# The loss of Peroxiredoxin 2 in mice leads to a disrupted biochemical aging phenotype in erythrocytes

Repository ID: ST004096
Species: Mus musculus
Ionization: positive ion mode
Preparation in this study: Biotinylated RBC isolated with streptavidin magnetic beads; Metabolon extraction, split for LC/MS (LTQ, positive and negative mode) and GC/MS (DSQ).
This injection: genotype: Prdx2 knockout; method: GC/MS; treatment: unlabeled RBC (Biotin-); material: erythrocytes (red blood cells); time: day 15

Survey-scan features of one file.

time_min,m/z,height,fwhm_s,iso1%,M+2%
10.04,118.9,1.1e5,1,-,-
10.05,595.3,7.1e4,1,-,-
10.06,96.1,7.9e4,3,-,-
10.07,265.2,2.2e5,1,-,-
10.07,72.2,1.2e5,1,-,-
10.07,280.0,1.1e5,1,-,-
10.07,266.2,1.1e5,1,-,-
10.09,69.1,6.6e4,4,-,-
10.10,206.6,1.8e5,4,-,-
10.11,229.1,1.0e5,2,-,-
10.11,55.2,6.3e4,1,-,-
10.12,273.3,1.5e5,2,25,-
10.12,74.2,1.5e5,2,-,-
10.12,241.2,1.0e5,2,-,-
10.12,361.2,9.2e4,1,-,-
10.12,133.0,8.2e4,3,-,-
10.12,363.2,7.4e4,1,-,-
10.12,271.2,6.8e4,1,-,-
10.12,72.2,1.9e5,1,-,-
10.12,205.3,6.9e4,2,-,-
10.13,174.2,2.9e5,1,-,-
10.13,141.3,2.2e5,1,-,-
10.13,143.1,1.2e5,2,-,-
10.13,175.3,8.4e4,1,-,-
10.13,214.2,8.1e4,1,-,-
10.13,146.1,7.4e4,1,-,-
10.13,205.8,7.3e4,2,-,-
10.13,100.1,6.7e4,2,-,-
10.13,200.0,6.5e4,1,-,-
10.13,200.4,6.4e4,1,-,-
10.13,86.1,6.7e4,2,-,-
10.13,176.1,6.3e4,1,-,-
10.13,172.1,6.3e4,2,-,-
10.14,149.1,6.4e4,2,-,-
10.17,142.1,1.7e5,1,-,-
10.17,256.3,2.2e5,1,29,14
10.17,142.2,1.4e5,2,-,-
10.17,156.2,9.4e4,1,-,-
10.17,70.1,7.3e4,2,-,-
10.18,72.2,8.9e4,1,-,-
10.19,208.1,1.1e5,9,-,-
10.20,148.0,8.4e4,1,-,-
10.21,209.1,7.7e4,2,-,-
10.23,191.1,8.7e4,1,-,-
10.31,86.2,8.0e4,1,-,-
10.31,74.1,7.3e4,2,-,-
10.33,209.1,9.6e4,2,-,-
10.33,132.2,8.2e4,1,-,-
10.34,146.6,9.7e4,1,-,-
10.34,75.0,2.3e5,2,11,-
10.34,117.0,1.6e5,2,-,-
10.34,285.2,1.4e5,1,-,-
10.34,145.1,1.1e5,2,-,-
10.34,218.3,7.3e4,2,-,-
10.34,133.2,7.1e4,2,-,-
10.34,116.3,7.0e4,1,-,-
10.34,72.2,6.9e4,4,-,-
10.34,69.1,9.7e4,2,-,-
10.34,146.1,8.1e4,2,-,-
10.34,131.2,6.3e4,2,-,-
10.35,191.0,9.0e4,4,-,-
10.38,96.2,8.1e4,3,-,-
10.40,206.3,8.2e4,2,-,-
10.40,66.0,6.7e4,2,-,-
10.41,156.1,9.6e4,2,11,-
10.41,406.2,7.3e4,2,-,-
10.42,327.0,2.0e5,2,36,19
10.42,405.2,1.3e5,1,-,-
10.42,253.1,9.9e4,2,-,-
10.43,206.6,1.1e5,1,-,-
10.44,191.1,9.8e4,2,-,-
10.45,149.2,9.5e4,2,-,-
10.46,264.2,8.2e4,1,-,-
10.46,206.2,1.0e5,1,-,-
10.46,132.8,6.5e4,1,-,-
10.47,86.0,6.4e4,2,-,-
10.48,72.2,7.3e4,3,-,-
10.48,206.6,1.2e5,2,-,-
10.48,133.1,8.3e4,1,-,-
10.51,145.9,7.4e4,2,-,-
10.51,148.1,1.3e5,3,-,-
10.51,519.3,1.8e5,1,30,22
10.52,189.1,1.7e5,1,-,-
10.52,428.3,1.6e5,1,-,-
10.52,174.2,1.5e5,1,-,-
10.52,187.4,1.1e5,1,-,-
10.52,429.3,7.8e4,2,-,-
10.52,96.1,7.7e4,4,-,-
10.52,190.0,7.0e4,2,-,-
10.52,518.4,2.0e5,2,-,-
10.52,72.1,1.7e5,2,-,-
10.53,71.6,1.2e5,2,-,-
10.53,217.2,1.0e5,1,-,-
10.53,191.1,1.0e5,4,-,-
10.53,209.1,8.3e4,1,-,-
10.53,100.1,7.2e4,2,-,-
10.58,206.1,7.7e4,2,-,-
10.60,105.3,1.4e5,2,-,-
10.61,105.0,2.5e5,1,11,-
10.61,117.1,1.5e5,1,-,-
10.61,77.0,1.4e5,2,-,-
10.61,69.2,1.0e5,1,-,-
10.61,245.5,8.0e4,1,-,-
10.61,120.1,7.2e4,2,-,-
10.61,55.1,2.1e5,1,-,-
10.61,71.1,1.9e5,2,-,-
10.61,104.1,1.8e5,1,-,-
10.61,78.1,1.5e5,1,-,-
10.61,90.1,1.5e5,1,-,-
10.61,119.1,1.3e5,1,-,-
10.61,65.1,1.2e5,1,-,-
10.61,56.1,1.2e5,1,-,-
10.61,103.3,1.1e5,1,-,-
10.61,79.0,9.6e4,1,-,-
10.61,89.1,8.6e4,1,-,-
10.61,118.1,6.4e4,1,-,-
10.62,85.1,7.1e4,2,-,-
10.62,117.4,7.0e4,2,-,-
10.62,148.1,7.3e4,2,-,-
10.63,142.2,6.3e4,1,-,-
10.65,206.1,6.9e4,2,-,-
10.66,209.1,9.0e4,1,-,-
10.66,96.1,6.7e4,2,-,-
10.70,69.0,6.8e4,2,-,-
10.72,254.3,9.2e4,1,-,-
10.74,140.2,1.3e5,2,-,-
10.74,77.0,1.1e5,3,-,-
10.74,188.2,8.8e4,2,-,-
10.74,55.9,7.7e4,2,-,-
10.74,170.3,7.6e4,2,-,-
10.74,151.2,7.4e4,1,-,-
10.74,97.1,7.3e4,2,-,-
10.74,330.3,7.2e4,1,-,-
10.74,57.2,7.2e4,1,-,-
10.74,76.1,7.1e4,1,-,-
10.74,258.2,6.3e4,1,-,-
10.74,154.1,2.9e5,2,-,-
10.74,114.1,2.8e5,1,-,-
10.74,133.1,2.4e5,2,-,-
10.74,102.1,2.3e5,1,-,-
10.74,131.2,2.2e5,2,-,-
10.74,202.1,2.1e5,1,-,-
10.74,214.2,2.0e5,1,-,-
10.74,229.3,2.0e5,1,-,-
10.74,115.1,1.9e5,1,-,-
10.74,148.1,1.9e5,2,-,-
10.74,201.2,1.7e5,1,-,-
10.74,126.2,1.6e5,2,-,-
10.74,227.2,1.5e5,1,-,-
10.74,217.2,1.4e5,1,-,-
10.74,160.1,1.2e5,1,-,-
10.74,55.1,1.2e5,1,-,-
10.74,216.1,1.2e5,1,-,-
10.74,113.1,1.2e5,1,-,-
10.74,116.2,1.1e5,2,-,-
10.74,191.2,1.1e5,2,-,-
10.74,69.1,1.0e5,2,-,-
10.74,213.2,1.0e5,1,-,-
10.74,85.1,1.0e5,2,-,-
10.74,101.1,1.0e5,2,-,-
10.74,314.5,1.0e5,2,-,-
10.74,434.3,1.0e5,1,37,-
10.74,87.1,1.0e5,2,-,-
10.74,219.1,9.3e4,2,-,-
10.74,329.2,9.2e4,1,-,-
10.74,391.4,8.7e4,1,40,-
10.74,206.3,8.7e4,2,-,-
10.74,82.2,8.4e4,2,-,-
10.74,171.2,8.4e4,1,-,-
10.74,98.2,8.2e4,1,-,-
10.74,141.2,8.0e4,2,-,-
10.74,220.2,7.9e4,1,-,-
10.74,215.0,7.4e4,1,-,-
10.74,56.2,7.3e4,1,-,-
10.74,54.2,7.2e4,2,-,-
10.74,149.2,7.2e4,2,-,-
10.74,135.1,7.2e4,2,15,-
10.74,67.1,7.1e4,1,-,-
10.74,103.1,7.0e4,2,-,-
10.75,127.2,2.0e5,2,-,-
10.75,99.4,1.9e5,1,-,-
10.75,71.7,1.8e5,1,-,-
10.75,112.2,1.8e5,1,-,-
10.75,117.1,1.8e5,1,-,-
10.75,131.1,1.6e5,2,-,-
10.75,71.1,1.5e5,2,-,-
10.75,132.2,1.4e5,2,-,-
10.75,315.4,1.4e5,2,-,-
10.75,115.9,1.3e5,1,-,-
10.75,172.4,1.2e5,2,-,-
10.75,142.1,1.2e5,1,-,-
10.75,84.2,1.1e5,2,-,-
10.75,177.3,1.0e5,1,-,-
10.75,144.1,9.3e4,1,-,-
10.75,58.2,9.2e4,2,-,-
10.75,145.2,8.2e4,2,-,-
10.75,70.1,7.2e4,1,-,-
10.75,212.2,6.8e4,2,-,-
10.75,199.3,6.6e4,1,-,-
10.75,83.2,6.6e4,2,-,-
